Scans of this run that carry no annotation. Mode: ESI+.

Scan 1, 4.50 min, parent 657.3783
# over 33%
524.2859 515.7831 515.2814 500.7775 500.2751 467.7457 459.2408 458.7373 443.7334 419.7194 419.2177 410.2130 405.2246 404.7267 395.7091 395.2065 381.2094 231.1707 211.1440 183.1488 86.0976
# 8 to 33%
441.3071

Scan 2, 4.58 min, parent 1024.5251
# over 33%
641.3705 640.3678
# 8 to 33%
674.3441 673.3365 543.3138 526.2735 492.2644 491.2618 463.2653 411.2106 410.2055 395.2293 393.1987 392.1939 382.2054 323.1740 244.1302 226.1184 212.1376 195.1137 187.1050 120.0806

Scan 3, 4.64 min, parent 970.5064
# over 33%
641.3680 640.3684 392.1931
# 8 to 33%
799.9150 799.4117 798.9144 673.3381 543.3148 526.2713 509.2693 491.2624 481.2766 410.2038 395.2290 393.1990 323.1705 226.1200 212.1397 195.1141 187.1081 159.1134 120.0796

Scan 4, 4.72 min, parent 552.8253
# over 33%
193.0972 136.0755
# 8 to 33%
529.3441 514.3684 401.2878 384.2633 371.1917 353.1826 288.2032 271.1775 258.1081 243.1353 221.0919 215.1419 194.1015 86.0979
# up to 8%
372.1956 366.2520 242.1490 197.1308 175.1189 137.0816

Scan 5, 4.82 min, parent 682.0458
# over 33%
529.1951 511.1818 499.1833 400.1527 382.1423 372.1573 370.1399 342.1445 307.1282 289.1183 280.1187 259.1061 231.1699 183.1492 169.1332 86.0965
# 8 to 33%
547.2056 500.1840 276.0978 211.1445 136.0755 70.0667

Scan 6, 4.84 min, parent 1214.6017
# over 33%
736.3760 735.3725 491.2511
# 8 to 33%
1214.6007 1197.5887 1196.5886 1161.5709 1160.5680 807.4128 806.4096 737.3806 670.3253 640.3149 570.2923 492.2551 471.2238 426.2021 396.1927 355.1662 327.1716 326.1709 227.1027

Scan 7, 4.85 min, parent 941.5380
# over 33%
941.5389 421.1728 292.1294 181.0972 136.0755
# 8 to 33%
882.4991 826.4577 825.9545 731.4553 730.9543 730.3796 617.2943 615.8713 441.3081 422.1766 293.1324 275.1030 258.1088 231.1709 211.1442 197.1288 169.1334

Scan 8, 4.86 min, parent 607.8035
# over 33%
471.2249 444.2124 426.2019 345.1794 327.1722 264.1231 245.1289 227.1024 217.1338 199.1092 166.0860 120.0814
# 8 to 33%
462.2260 396.1924 373.1768 363.1920 355.1683 326.1723 297.1627 282.1347 265.1556 228.1038

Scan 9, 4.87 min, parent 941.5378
# over 33%
941.5374 421.1727 292.1290 181.0977 136.0754
# 8 to 33%
826.4569 825.9544 731.4579 730.9536 730.3765 617.2946 441.3073 422.1740 326.1725 324.2285 293.1327 275.1035 231.1695 211.1442 197.1289 183.1493 169.1331

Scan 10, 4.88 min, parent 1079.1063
# over 33%
1053.0978 1052.5913 1052.0914 1051.5892 642.2785 612.2679 513.2364 483.2233 441.3088 385.1761 367.1667 357.1820 355.1632
# 8 to 33%
1079.1095 1070.0989 1037.5857 1037.0842 1036.5833 643.2806 624.2664 327.1707 230.1388

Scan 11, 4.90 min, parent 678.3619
# over 33%
621.3519 227.1027 199.1075
# 8 to 33%
622.3538 593.3570 550.3155 522.3192 491.2509 359.7064 326.1718 298.1770 265.1546 259.1554 245.1282 228.1062 217.1334 166.0857 120.0805 70.0661
# up to 8%
594.3589 451.2449 434.2195

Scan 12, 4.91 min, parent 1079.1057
# over 33%
1076.5380 1075.5314
# 8 to 33%
1077.5391 1074.5311 1070.6010 1052.5917 1052.0900 1051.5847 642.2748 624.2704 612.2622 513.2351 441.3048 385.1752 367.1632 357.1822 355.1659 314.1671 230.1375 217.1327 197.1283 120.0809

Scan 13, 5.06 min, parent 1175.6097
# over 33%
341.1823
# 8 to 33%
342.1851 244.1288 231.0956 216.0969 203.1016
# up to 8%
1175.6069 673.3384 646.3137 628.2972 533.2170 488.2507 446.1881 428.1813 395.2281 318.1321 303.1309 296.1611 285.1197 245.1305 147.0768 120.0805

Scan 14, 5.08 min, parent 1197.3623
# over 33%
428.2138
# 8 to 33%
1151.6989 731.4648 730.9595 673.3357 441.3075 429.2155 395.2311 367.2348 341.1801 331.1642 296.1615 278.1512 231.1695 231.0971 226.1187 216.0964 203.1029 197.1298 169.1344 136.0772 120.0818

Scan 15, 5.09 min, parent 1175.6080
# over 33%
341.1825
# 8 to 33%
342.1864 244.1294 231.0974 203.1032 120.0809
# up to 8%
1175.6057 673.3417 628.3019 533.2213 526.2681 515.2143 488.2518 428.1795 395.2273 318.1337 296.1596 245.1309 216.0982 183.1478 169.1333 136.0757

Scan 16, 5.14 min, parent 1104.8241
# over 33%
341.1825 244.1279
# 8 to 33%
527.2772 428.2148 395.2277 342.1864 296.1625 251.1390 227.1019 226.1184 211.1435 197.1284 173.1301 169.1327 120.0789
# up to 8%
674.3486 640.3484 526.2715 410.1941 367.2329 281.1535 136.0745

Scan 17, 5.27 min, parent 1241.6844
# over 33%
1152.6962 1151.6969 1132.0795 1131.5779 1131.0737 1094.6677 921.4963 920.9924 864.9520 864.4515 808.4131 807.9102 779.3980 734.8737 734.3741 731.4529 730.9549 722.8549 649.8225 649.3228 441.3081 421.1741

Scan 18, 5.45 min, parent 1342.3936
# over 33%
1032.6077 583.3244 475.2213
# 8 to 33%
1059.5470 1058.5370 1057.5300 1033.6090 730.9509 707.3807 638.3462 603.2797 584.3246 476.2262 455.2671 409.2401 342.1829 326.1710 300.1925 249.1272 227.1057 217.1329 199.1091

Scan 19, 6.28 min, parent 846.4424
# over 33%
437.1938 415.2113 119.0852
# 8 to 33%
438.1981 416.2155 281.1379 135.0800
# up to 8%
147.0650 136.0841 120.0890

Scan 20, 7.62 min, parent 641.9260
# over 33%
333.1875 177.1113 144.0777 133.0848 89.0593
# 8 to 33%
639.4022 377.2142 375.1983 289.1579 257.2456 221.1418 188.1035 178.1143 124.0823 102.0667 85.1042 80.0584

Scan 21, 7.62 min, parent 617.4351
# over 33%
558.0145 540.0059 477.9855 133.0853
# 8 to 33%
475.9958 457.9825 455.9863 419.2214 413.9737 393.9705 333.1864 331.9505 289.9415 289.1614 221.1383 177.1130 166.0910 144.0756 89.0612
# up to 8%
541.0055 375.1972 188.1062

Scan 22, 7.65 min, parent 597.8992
# over 33%
177.1144 133.0862
# 8 to 33%
365.0956 334.1960 333.1858 221.1387 166.0906 144.0756 89.0576

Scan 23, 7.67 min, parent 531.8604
# over 33%
377.2129 333.1907 177.1125 144.0769 133.0843 89.0600
# 8 to 33%
289.1617 124.0807

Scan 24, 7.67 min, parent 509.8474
# over 33%
507.3241 377.2102 333.1866 289.1599 221.1381 177.1109 144.0767 133.0870 124.0796 89.0578
# 8 to 33%
188.1046

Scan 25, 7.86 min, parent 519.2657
# over 33%
519.2642
# up to 8%
517.3762

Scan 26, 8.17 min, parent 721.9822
# over 33%
519.2589 377.2141 365.1025 333.1981 188.1012 144.0763 133.0867 89.0601

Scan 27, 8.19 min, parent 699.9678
# over 33%
333.1849 188.1034 177.1105 166.0874 133.0856

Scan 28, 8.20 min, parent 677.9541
# over 33%
377.2152 333.1865 221.1404 177.1075 166.0902 144.0776 133.0855 89.0598

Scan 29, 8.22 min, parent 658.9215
# over 33%
658.9197
# 8 to 33%
166.0909
# up to 8%
365.1011 333.1908 144.0757 133.0844

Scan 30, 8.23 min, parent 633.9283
# over 33%
177.1117 166.0904 144.0766 133.0846 89.0606
# 8 to 33%
377.2094 375.1919 221.1347 188.1029 124.0774

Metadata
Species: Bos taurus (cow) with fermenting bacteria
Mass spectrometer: maXis
Study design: Metabolite profiling of commercial and homemade yogurts, milk with yogurt culture, and organic milk from a food metabolomics class project. Samples differ by product type and brand, with a few runs of solvent blanks and standards.
Material: milk with yogurt culture
Extract: ethanol-water (19:1)
Brand: homemade (Horizon milk+Kroger yogurt)
Method: C18 reverse phase, positive ESI, maXis Impact
Data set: Sytem wide MS class 2018 Food group 4 milk yogurt
